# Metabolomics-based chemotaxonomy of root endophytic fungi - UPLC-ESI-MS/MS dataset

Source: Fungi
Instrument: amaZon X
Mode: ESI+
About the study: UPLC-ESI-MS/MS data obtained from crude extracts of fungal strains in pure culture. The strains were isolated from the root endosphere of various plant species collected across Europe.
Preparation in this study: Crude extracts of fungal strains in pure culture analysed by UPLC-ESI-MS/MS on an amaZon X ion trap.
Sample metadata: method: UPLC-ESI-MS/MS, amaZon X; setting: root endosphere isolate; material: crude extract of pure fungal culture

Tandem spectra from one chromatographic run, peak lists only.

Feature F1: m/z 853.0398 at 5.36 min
[708.4336, 84]|[707.3994, 422]|[706.4706, 1000]|[561.3375, 22]|[560.3103, 21]|[399.1621, 56]|[398.2041, 257]|[380.1870, 38]

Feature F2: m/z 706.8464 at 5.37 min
[562.3153, 50]|[561.2992, 380]|[560.2965, 1000]|[399.1702, 119]|[398.1710, 395]|[380.1290, 64]|[366.1686, 33]

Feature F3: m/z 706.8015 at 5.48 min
[704.3995, 46]|[562.2853, 63]|[561.2792, 295]|[560.2971, 1000]|[558.3084, 23]|[399.1749, 100]|[398.1513, 560]|[388.9890, 26]|[380.1491, 64]|[366.1817, 23]|[341.0140, 26]

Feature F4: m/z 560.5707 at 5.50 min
[543.2450, 39]|[542.9664, 33]|[542.1457, 56]|[541.2102, 71]|[540.1237, 42]|[538.3342, 32]|[531.0054, 37]|[528.2171, 43]|[520.4601, 40]|[517.1012, 45]|[515.1372, 31]|[514.0919, 51]|[512.0145, 58]|[500.0125, 31]|[499.0295, 31]|[494.9068, 40]|[483.9608, 40]|[483.5230, 37]|[472.3655, 34]|[418.9275, 34]|[414.1214, 54]|[400.2679, 54]|[399.1060, 194]|[398.1628, 1000]|[393.9593, 57]|[390.0061, 37]|[382.1844, 83]|[381.1614, 47]|[380.1533, 199]|[377.8363, 50]|[369.0850, 35]|[342.8032, 31]|[339.1514, 38]|[337.7092, 32]|[313.7552, 33]|[228.9596, 33]

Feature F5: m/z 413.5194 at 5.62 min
[411.1484, 92]|[398.1118, 50]|[397.0060, 778]|[396.1180, 1000]|[395.0724, 78]|[394.1042, 249]|[393.0653, 185]|[392.0767, 23]|[384.0876, 37]|[383.0517, 28]|[382.1302, 44]|[378.9034, 25]|[368.9496, 54]|[366.7101, 23]|[363.9044, 36]|[339.9579, 23]|[328.7409, 35]|[286.1301, 50]|[280.9926, 167]|[266.9840, 94]|[251.0174, 103]|[248.9292, 39]|[232.1022, 37]|[223.0235, 22]|[207.0411, 34]|[206.0164, 31]|[195.0274, 55]|[181.0477, 45]|[172.9358, 37]|[171.1955, 24]|[166.9975, 56]|[166.1381, 34]|[159.0272, 39]|[156.9554, 31]|[143.0044, 38]|[130.9746, 41]

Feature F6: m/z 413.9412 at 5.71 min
[412.1031, 515]|[398.0328, 60]|[397.1381, 466]|[396.1609, 611]|[395.0864, 202]|[394.0541, 239]|[383.0683, 325]|[382.0685, 1000]|[380.1009, 97]|[350.2405, 64]|[336.1472, 109]|[332.8661, 125]|[326.2964, 67]|[303.1154, 54]|[293.0843, 75]|[274.0048, 47]|[267.0169, 123]|[252.2090, 73]|[251.0631, 234]|[246.9596, 67]|[242.0844, 58]|[210.9508, 70]|[209.9443, 73]|[209.0602, 65]|[194.9921, 70]|[183.9904, 93]|[181.0072, 53]|[179.0652, 87]|[173.0345, 47]|[171.2094, 47]|[169.1154, 57]|[165.0817, 48]|[157.0390, 181]|[153.0220, 58]|[141.0940, 190]|[126.0572, 58]

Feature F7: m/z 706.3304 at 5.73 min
[704.3248, 55]|[689.3832, 29]|[687.2790, 75]|[686.2886, 281]|[676.3412, 29]|[675.2952, 43]|[674.3987, 120]|[669.3059, 99]|[668.3073, 236]|[651.2837, 111]|[650.2656, 156]|[642.2898, 35]|[633.2798, 62]|[632.2749, 109]|[630.2642, 33]|[626.2069, 37]|[625.2573, 26]|[624.2607, 32]|[614.1863, 55]|[604.3662, 31]|[603.3705, 32]|[586.2581, 45]|[568.1498, 41]|[562.3534, 48]|[561.2716, 344]|[560.2923, 1000]|[552.1036, 27]|[550.2033, 28]|[399.1712, 87]|[398.1513, 298]|[396.2014, 26]|[380.1727, 69]|[376.8807, 51]|[375.9982, 99]|[329.1392, 52]|[311.0915, 77]

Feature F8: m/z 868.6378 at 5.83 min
[866.5292, 186]|[851.5247, 84]|[850.5474, 135]|[849.6375, 36]|[848.4177, 37]|[837.5229, 40]|[836.5344, 41]|[834.8223, 25]|[823.4216, 30]|[821.2181, 25]|[818.4891, 34]|[790.0803, 23]|[779.0545, 27]|[724.3953, 84]|[723.3942, 378]|[722.4433, 1000]|[721.5496, 71]|[720.4782, 113]|[708.4803, 91]|[707.4384, 388]|[706.4297, 854]|[675.3983, 30]|[560.3239, 86]|[479.0736, 35]|[461.0854, 29]|[460.0324, 38]|[444.0221, 29]|[413.2069, 25]|[412.1491, 31]|[400.1368, 31]|[399.3187, 39]|[399.1194, 156]|[398.1691, 495]|[381.1955, 45]|[380.2273, 83]|[298.1155, 22]

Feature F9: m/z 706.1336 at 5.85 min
[688.2841, 52]|[687.2576, 45]|[686.2334, 56]|[685.8257, 26]|[669.2617, 25]|[668.3226, 86]|[647.2733, 27]|[632.2734, 22]|[630.2839, 53]|[624.1650, 44]|[562.2386, 27]|[561.2951, 365]|[560.3060, 1000]|[559.2837, 27]|[558.1653, 21]|[497.1021, 24]|[480.0141, 23]|[427.8344, 22]|[399.1765, 108]|[398.1725, 416]|[380.0854, 129]|[366.0739, 32]|[362.9857, 25]|[310.9464, 30]

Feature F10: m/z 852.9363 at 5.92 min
[850.5069, 25]|[708.4022, 100]|[707.4120, 396]|[706.4436, 1000]|[561.3082, 23]|[560.3799, 39]|[399.2238, 53]|[398.1766, 205]|[380.1389, 22]

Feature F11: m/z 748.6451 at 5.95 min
[746.3547, 61]|[731.2532, 33]|[731.0248, 66]|[730.2275, 100]|[729.2313, 153]|[728.3030, 55]|[723.0226, 49]|[711.1514, 54]|[703.0624, 37]|[702.0422, 31]|[700.3110, 34]|[689.4138, 48]|[688.3361, 64]|[686.3668, 42]|[686.0376, 35]|[685.3995, 47]|[685.0644, 71]|[684.2115, 70]|[683.2445, 99]|[674.3666, 40]|[663.5202, 32]|[604.3386, 58]|[603.3268, 387]|[602.3579, 1000]|[600.2966, 47]|[527.2729, 35]|[526.2980, 52]|[472.0574, 28]|[440.1545, 30]|[428.9212, 79]|[427.9674, 366]|[398.2029, 34]|[380.1281, 55]|[366.1496, 34]|[359.0282, 36]|[341.0198, 58]

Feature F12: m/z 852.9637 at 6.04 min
[708.4224, 96]|[707.4194, 400]|[706.4372, 1000]|[560.3140, 37]|[399.1490, 43]|[398.1831, 204]

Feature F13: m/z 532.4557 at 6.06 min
[515.1879, 190]|[514.2006, 1000]|[497.1972, 183]|[496.2004, 838]|[479.1297, 151]|[478.1698, 394]|[470.1878, 57]|[461.1662, 76]|[460.1378, 183]|[451.9969, 47]|[442.1211, 78]|[432.1235, 68]|[426.1278, 48]|[416.0988, 130]|[415.1162, 639]|[414.1306, 122]|[397.0705, 191]|[396.1004, 327]|[380.1329, 66]|[379.1561, 217]|[378.1328, 169]|[361.1281, 103]|[360.1342, 95]|[343.1548, 47]|[324.1244, 42]|[297.0984, 72]|[294.1491, 41]|[279.0506, 175]|[261.0193, 92]|[256.0573, 44]|[243.0343, 85]|[242.0212, 210]|[205.0820, 51]|[203.0465, 43]|[201.0682, 62]|[196.0399, 38]

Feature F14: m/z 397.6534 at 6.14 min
[383.1461, 337]|[382.1346, 620]|[381.1953, 97]|[380.0962, 276]|[368.1757, 160]|[328.0717, 113]|[327.1188, 1000]|[326.1961, 119]|[325.1064, 123]|[253.0669, 574]|[225.0210, 171]|[211.0364, 261]|[204.0619, 94]|[197.0038, 149]|[185.0431, 143]|[183.0179, 144]|[173.0636, 106]|[171.0430, 343]|[169.0278, 101]|[166.0757, 394]|[164.1686, 205]|[162.0547, 112]|[159.0387, 317]|[157.0271, 851]|[155.9796, 146]|[152.1478, 389]|[150.0938, 354]|[147.0822, 208]|[145.0500, 202]|[143.0739, 225]|[142.0062, 200]|[140.9917, 96]|[131.0789, 102]|[129.0434, 162]|[128.0181, 137]|[117.0781, 109]

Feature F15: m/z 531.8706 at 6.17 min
[514.2081, 428]|[513.1932, 270]|[512.2001, 778]|[496.1749, 285]|[495.1912, 259]|[494.1825, 1000]|[493.7626, 156]|[478.1304, 270]|[477.1803, 212]|[476.1602, 714]|[459.1606, 104]|[458.1770, 108]|[452.1292, 171]|[451.0920, 101]|[450.1261, 294]|[415.1461, 239]|[414.1177, 146]|[413.0750, 171]|[411.9846, 189]|[396.0754, 200]|[395.1269, 411]|[394.0755, 453]|[388.0268, 98]|[378.0616, 198]|[377.1113, 877]|[376.0659, 108]|[359.0394, 281]|[348.1790, 102]|[320.0438, 103]|[312.0038, 199]|[311.1005, 510]|[293.0928, 495]|[277.0195, 160]|[257.0910, 109]|[203.1341, 100]|[202.0100, 154]

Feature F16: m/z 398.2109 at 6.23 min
[396.0977, 374]|[384.2969, 451]|[383.0600, 398]|[382.0983, 835]|[381.8591, 98]|[380.8042, 187]|[380.1974, 88]|[328.1857, 307]|[327.1875, 1000]|[253.3186, 103]|[253.0178, 562]|[239.1468, 226]|[212.0215, 107]|[211.0401, 200]|[209.9901, 121]|[196.9135, 207]|[195.1781, 177]|[185.0088, 149]|[183.0718, 94]|[172.1469, 102]|[170.9591, 108]|[165.1780, 109]|[159.0732, 338]|[157.0049, 396]|[149.9703, 222]|[145.0507, 193]|[143.0555, 606]|[130.9977, 131]|[130.0941, 84]|[129.0089, 163]|[128.0938, 105]|[127.0840, 103]|[126.1663, 296]|[120.9280, 114]|[118.9326, 124]|[116.9449, 99]

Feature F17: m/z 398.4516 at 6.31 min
[396.2070, 1000]|[388.1469, 143]|[383.1550, 919]|[382.1245, 812]|[381.1417, 167]|[380.0988, 269]|[328.1518, 313]|[327.1713, 878]|[270.9341, 145]|[254.1259, 210]|[253.0392, 491]|[236.9597, 141]|[224.9906, 151]|[217.9593, 178]|[213.2405, 163]|[211.1097, 456]|[206.1076, 185]|[198.0060, 157]|[197.0112, 343]|[183.0447, 365]|[173.1176, 145]|[170.9791, 183]|[168.9492, 160]|[164.0237, 161]|[159.0390, 363]|[157.0082, 894]|[155.9789, 180]|[154.9777, 193]|[147.0271, 198]|[145.0891, 342]|[142.0046, 205]|[141.0161, 274]|[131.0693, 144]|[129.0015, 233]|[128.0456, 165]|[126.1379, 267]

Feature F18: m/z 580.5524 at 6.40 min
[563.2542, 221]|[562.2387, 1000]|[545.2285, 262]|[544.2356, 931]|[527.2416, 141]|[526.2384, 420]|[509.1736, 54]|[508.2091, 193]|[500.1661, 109]|[490.1538, 73]|[482.1459, 43]|[480.1571, 36]|[474.1260, 78]|[462.1179, 95]|[446.1001, 42]|[445.0247, 49]|[444.0872, 358]|[426.1174, 190]|[416.1274, 36]|[415.1521, 484]|[409.0897, 49]|[408.0953, 167]|[398.1201, 70]|[397.1124, 171]|[388.0775, 54]|[379.1606, 154]|[362.1190, 44]|[361.1297, 57]|[343.2108, 37]|[328.0622, 38]|[297.0499, 55]|[291.0370, 43]|[290.0258, 321]|[279.0651, 100]|[261.1038, 69]|[243.0666, 57]

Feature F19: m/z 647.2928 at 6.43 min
[630.3088, 220]|[629.2984, 1000]|[628.2055, 77]|[627.1478, 196]|[619.2815, 183]|[613.1900, 55]|[612.1565, 88]|[611.2646, 130]|[604.2252, 359]|[603.2971, 975]|[602.4404, 53]|[602.2585, 482]|[601.3358, 244]|[585.3813, 111]|[585.0723, 65]|[584.3121, 159]|[583.2515, 53]|[583.0275, 51]|[576.1387, 55]|[575.2083, 127]|[558.2021, 161]|[557.2325, 318]|[506.0718, 70]|[501.1391, 56]|[500.1771, 87]|[484.2238, 59]|[483.0085, 56]|[472.1081, 70]|[468.0885, 194]|[467.1763, 547]|[466.0545, 59]|[465.1157, 371]|[449.1857, 124]|[447.2142, 64]|[220.9282, 51]|[202.9200, 150]

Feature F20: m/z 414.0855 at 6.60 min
[412.1348, 31]|[397.1611, 295]|[396.1501, 895]|[395.1305, 41]|[394.1217, 47]|[383.1417, 250]|[382.0963, 995]|[380.1994, 32]|[368.1650, 55]|[354.1713, 26]|[340.1917, 21]|[326.1421, 29]|[271.0566, 24]|[253.0727, 91]|[211.0498, 23]|[205.0511, 85]|[204.0620, 683]|[191.1006, 30]|[178.0935, 70]|[176.0826, 37]|[175.0071, 22]|[164.1218, 25]|[156.9996, 43]|[151.0807, 128]|[150.0797, 1000]|[148.0303, 21]

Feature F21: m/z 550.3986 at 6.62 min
[533.1427, 375]|[532.1210, 396]|[531.1689, 361]|[530.0698, 388]|[519.0488, 303]|[518.1078, 214]|[513.2098, 139]|[499.9922, 109]|[490.0239, 142]|[488.9962, 488]|[471.9350, 134]|[468.8972, 81]|[466.0540, 93]|[462.2092, 82]|[461.3202, 97]|[457.0418, 128]|[445.9356, 83]|[444.9365, 102]|[439.3624, 177]|[434.8181, 83]|[433.9042, 153]|[432.9597, 89]|[424.9592, 115]|[401.0217, 81]|[390.9031, 88]|[389.9654, 82]|[388.0511, 90]|[380.1394, 125]|[351.0821, 102]|[303.9561, 179]|[302.9436, 1000]|[290.9592, 82]|[275.8315, 129]|[274.9356, 88]|[273.0364, 79]|[259.0218, 86]

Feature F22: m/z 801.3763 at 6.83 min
[413.0042, 105]|[412.0152, 1000]|[410.0303, 50]|[382.0486, 126]

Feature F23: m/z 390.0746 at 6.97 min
[373.0409, 240]|[372.0664, 844]|[371.0205, 293]|[370.0747, 231]|[362.0352, 354]|[359.9852, 101]|[358.0287, 91]|[355.0250, 82]|[353.9901, 538]|[352.9158, 75]|[352.0349, 148]|[345.0356, 131]|[344.0414, 1000]|[342.1297, 110]|[332.0669, 60]|[331.1158, 53]|[329.0202, 58]|[314.0995, 100]|[301.9824, 54]|[289.9462, 55]|[285.9904, 56]|[229.0155, 56]|[219.0293, 303]|[210.9862, 56]|[201.0988, 49]|[200.0670, 115]|[192.1155, 47]|[188.9323, 89]|[187.9633, 323]|[184.0905, 82]|[172.9568, 77]|[168.0213, 53]|[161.0091, 91]|[144.0238, 96]|[139.9886, 218]|[123.9750, 59]

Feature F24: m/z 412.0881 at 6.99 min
[397.0524, 40]|[395.0044, 95]|[394.0983, 182]|[393.0183, 198]|[392.0752, 225]|[383.0072, 324]|[382.0063, 1000]|[380.9948, 24]|[380.0130, 75]|[377.0929, 45]|[354.0486, 31]|[351.0763, 39]|[325.1379, 33]|[317.9906, 22]|[305.8968, 21]|[286.9312, 30]|[283.0324, 32]|[281.0011, 41]|[265.0255, 22]|[216.1021, 23]

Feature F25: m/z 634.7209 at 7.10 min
[618.2509, 20]|[617.2772, 1000]|[616.1796, 30]|[615.2521, 62]|[614.1627, 32]|[586.2733, 29]|[549.8849, 21]|[536.2210, 31]|[535.2327, 72]|[532.9287, 24]|[501.2093, 39]|[500.1773, 151]|[453.1574, 27]|[436.9928, 25]|[421.0618, 180]|[393.1167, 23]|[321.9961, 50]|[292.9695, 62]|[291.9854, 267]|[280.9896, 23]

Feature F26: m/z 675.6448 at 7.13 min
[659.3275, 48]|[658.2949, 223]|[657.3333, 569]|[656.2255, 26]|[655.2848, 26]|[648.3851, 45]|[647.3141, 138]|[639.4533, 21]|[639.2606, 73]|[633.2800, 50]|[632.3099, 408]|[631.3392, 1000]|[630.4152, 74]|[629.4050, 169]|[628.3881, 24]|[614.3760, 67]|[613.3364, 161]|[611.3314, 30]|[604.3879, 28]|[603.3531, 77]|[587.3632, 30]|[586.3517, 88]|[585.3274, 219]|[569.4727, 21]|[556.1518, 52]|[544.2689, 25]|[534.2410, 36]|[528.2946, 78]|[415.1362, 48]

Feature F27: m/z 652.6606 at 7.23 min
[609.2994, 23]|[608.2937, 84]|[553.1850, 70]|[552.1971, 401]|[551.2024, 1000]|[525.2109, 28]|[282.0201, 48]|[281.0084, 178]

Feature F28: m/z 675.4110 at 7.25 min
[658.3629, 133]|[657.3431, 551]|[656.3679, 128]|[656.0879, 48]|[655.2503, 67]|[648.3463, 37]|[647.3911, 120]|[644.1743, 34]|[643.3068, 35]|[639.2889, 94]|[632.3383, 306]|[631.3306, 1000]|[630.3571, 623]|[629.2580, 77]|[614.2362, 60]|[613.3198, 110]|[612.3130, 107]|[611.4363, 56]|[604.3086, 41]|[603.1993, 77]|[586.2953, 39]|[585.2697, 97]|[574.2422, 40]|[573.1399, 46]|[571.2415, 29]|[556.1453, 49]|[532.1789, 29]|[529.1254, 33]|[528.2594, 69]|[517.3048, 31]|[415.0808, 32]|[368.1468, 40]|[356.0036, 34]|[350.0855, 27]|[335.9539, 30]|[229.8918, 45]

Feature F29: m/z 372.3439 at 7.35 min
[355.0296, 235]|[354.0010, 1000]|[345.0418, 92]|[344.0750, 490]|[342.0699, 24]|[336.0018, 51]|[330.0757, 59]|[328.0614, 37]|[324.0531, 66]|[285.0387, 46]|[281.0779, 23]|[251.0171, 20]|[229.0441, 25]|[211.0883, 56]|[209.9732, 68]|[201.0872, 24]|[200.0009, 59]|[188.0360, 38]|[185.0052, 44]|[184.0212, 430]|[173.0492, 27]|[166.0079, 42]|[145.0797, 26]|[144.0102, 249]|[126.0598, 59]

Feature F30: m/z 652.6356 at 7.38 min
[634.2498, 31]|[633.2852, 54]|[623.1809, 25]|[622.3274, 22]|[609.3287, 21]|[608.3632, 107]|[553.1793, 22]|[552.1896, 407]|[551.1866, 1000]|[549.1835, 25]|[525.1942, 29]|[340.1209, 30]|[333.0167, 21]|[280.9667, 82]

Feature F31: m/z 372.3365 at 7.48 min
[355.0157, 197]|[354.0225, 1000]|[345.0411, 260]|[344.0593, 992]|[342.0632, 34]|[336.0245, 74]|[330.1049, 31]|[325.0321, 21]|[324.0792, 59]|[313.9824, 45]|[305.0025, 44]|[304.0090, 268]|[285.9844, 25]|[285.1036, 20]|[280.9992, 38]|[228.9151, 21]|[210.9674, 48]|[209.9361, 44]|[203.0688, 28]|[201.0794, 57]|[199.9890, 50]|[197.8442, 24]|[188.9038, 30]|[187.9385, 264]|[187.0418, 81]|[185.9738, 86]|[185.0506, 51]|[184.0126, 341]|[169.9907, 26]|[166.0527, 48]|[161.0897, 29]|[151.9115, 20]|[144.0394, 183]|[140.0355, 65]|[126.0043, 25]

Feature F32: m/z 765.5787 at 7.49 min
[395.0172, 148]|[394.0121, 1000]|[393.1662, 21]|[391.9865, 34]|[325.8261, 37]|[295.9828, 270]|[280.9328, 43]

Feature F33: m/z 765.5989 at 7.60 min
[748.2034, 54]|[747.3143, 69]|[746.4259, 57]|[746.1564, 71]|[745.3720, 81]|[736.4192, 27]|[735.4697, 42]|[734.3164, 43]|[733.3398, 80]|[730.3873, 24]|[729.3977, 24]|[719.3497, 22]|[717.1879, 24]|[716.1719, 21]|[688.3711, 22]|[684.4328, 21]|[663.2220, 24]|[578.4749, 35]|[514.3044, 23]|[461.7718, 21]|[445.0051, 26]|[409.9510, 68]|[394.9800, 173]|[394.0124, 1000]|[393.0563, 55]|[391.9733, 22]|[389.9060, 21]|[378.0338, 32]|[377.0582, 137]|[375.9497, 22]|[357.9514, 20]|[326.0076, 21]|[297.0126, 24]|[295.9590, 161]

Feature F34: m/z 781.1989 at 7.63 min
[763.2797, 65]|[762.2997, 95]|[761.2552, 101]|[760.3248, 106]|[751.2703, 29]|[750.2980, 40]|[749.1824, 47]|[748.9309, 34]|[748.2713, 86]|[745.3748, 32]|[743.3505, 45]|[734.2502, 32]|[732.2407, 55]|[731.2932, 68]|[730.1671, 48]|[722.3387, 35]|[715.2685, 24]|[705.1923, 28]|[704.2811, 33]|[703.2220, 28]|[694.0863, 27]|[674.1735, 23]|[483.1085, 27]|[409.9904, 716]|[394.0474, 334]|[393.0090, 38]|[392.1057, 34]|[391.6665, 41]|[391.1206, 81]|[390.0410, 130]|[380.0024, 27]|[373.0185, 297]|[372.0439, 1000]|[354.1030, 147]|[344.0047, 71]|[296.0881, 34]

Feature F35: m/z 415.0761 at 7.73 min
[398.0194, 43]|[396.9021, 159]|[395.0687, 53]|[382.9865, 30]|[354.8971, 25]|[294.9623, 231]|[278.9957, 77]|[276.9556, 91]|[258.9659, 35]|[246.8510, 28]|[199.0828, 27]|[151.0269, 39]|[133.9538, 34]|[133.0467, 192]|[127.0484, 58]|[120.0205, 64]|[119.0622, 1000]|[117.0910, 22]

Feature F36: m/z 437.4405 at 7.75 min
[434.8967, 87]|[428.1473, 202]|[420.8656, 96]|[420.0219, 287]|[418.9972, 223]|[417.9961, 279]|[417.1183, 119]|[416.9279, 87]|[406.1012, 268]|[405.8972, 105]|[391.2968, 256]|[391.0293, 146]|[390.3786, 84]|[390.0344, 210]|[389.0532, 214]|[387.9592, 184]|[377.0089, 97]|[376.1287, 199]|[373.0055, 238]|[372.0092, 624]|[363.3047, 100]|[353.9796, 179]|[351.1155, 102]|[349.0515, 82]|[346.7999, 85]|[331.2047, 78]|[319.0273, 139]|[316.9908, 79]|[314.1191, 119]|[312.1178, 81]|[303.8737, 330]|[302.9368, 1000]|[300.7092, 96]|[273.7966, 166]|[273.0344, 94]|[221.0843, 115]

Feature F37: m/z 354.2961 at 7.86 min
[336.9362, 127]|[336.0305, 877]|[325.1208, 105]|[324.0343, 1000]|[319.1179, 110]|[317.9331, 194]|[310.0540, 83]|[306.1261, 46]|[304.9813, 231]|[294.0706, 89]|[282.2098, 51]|[279.8363, 83]|[279.0547, 371]|[277.0543, 92]|[263.0785, 71]|[260.9767, 72]|[253.0225, 143]|[252.1406, 68]|[251.0486, 307]|[224.0528, 46]|[223.0844, 72]|[213.9280, 50]|[212.0204, 93]|[211.0456, 602]|[199.8966, 77]|[199.1057, 83]|[198.0690, 60]|[191.8978, 55]|[159.0850, 95]|[157.0495, 83]|[156.0180, 74]|[155.0190, 167]|[143.9992, 404]|[140.1394, 59]|[138.0218, 51]|[125.9964, 113]

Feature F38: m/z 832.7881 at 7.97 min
[815.3135, 111]|[814.3231, 252]|[812.3040, 21]|[803.2808, 527]|[802.3468, 1000]|[801.4213, 55]|[800.4149, 103]|[785.3622, 72]|[784.3002, 104]|[773.3334, 298]|[772.3128, 318]|[755.3627, 20]

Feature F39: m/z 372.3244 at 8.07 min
[355.0319, 281]|[354.0474, 1000]|[353.1660, 28]|[344.0641, 129]|[341.9277, 31]|[337.1780, 29]|[337.0150, 20]|[336.0508, 155]|[329.0785, 25]|[328.0811, 273]|[325.0638, 38]|[324.0711, 41]|[314.0291, 29]|[311.9280, 37]|[310.0378, 69]|[294.8463, 20]|[294.0694, 63]|[286.1788, 33]|[285.0115, 140]|[281.9561, 53]|[281.0830, 55]|[280.2450, 22]|[279.2424, 25]|[278.0463, 37]|[265.9594, 26]|[252.9824, 39]|[239.0213, 21]|[225.0364, 21]|[189.1100, 20]|[186.9678, 35]|[184.0290, 152]|[181.8723, 29]|[166.0609, 43]|[125.9416, 30]

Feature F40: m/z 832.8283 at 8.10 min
[814.3495, 396]|[812.3242, 376]|[803.2361, 282]|[802.2822, 1000]|[800.3080, 313]|[773.2573, 128]|[772.2728, 229]|[758.2037, 276]|[757.2309, 461]|[697.2167, 377]|[696.2124, 512]|[695.1248, 204]|[678.1872, 99]|[595.2256, 115]|[564.1405, 95]|[553.9952, 201]|[553.0934, 144]|[552.1644, 121]|[544.0198, 248]|[543.0651, 142]|[542.0270, 600]|[489.9690, 147]|[476.9746, 93]|[476.0016, 120]|[472.0097, 181]|[470.8985, 139]|[469.8963, 360]|[468.9633, 683]|[440.9686, 102]|[440.0393, 93]|[438.9878, 169]|[438.0137, 356]|[437.0048, 432]|[417.0194, 154]|[416.1078, 259]|[388.8973, 111]
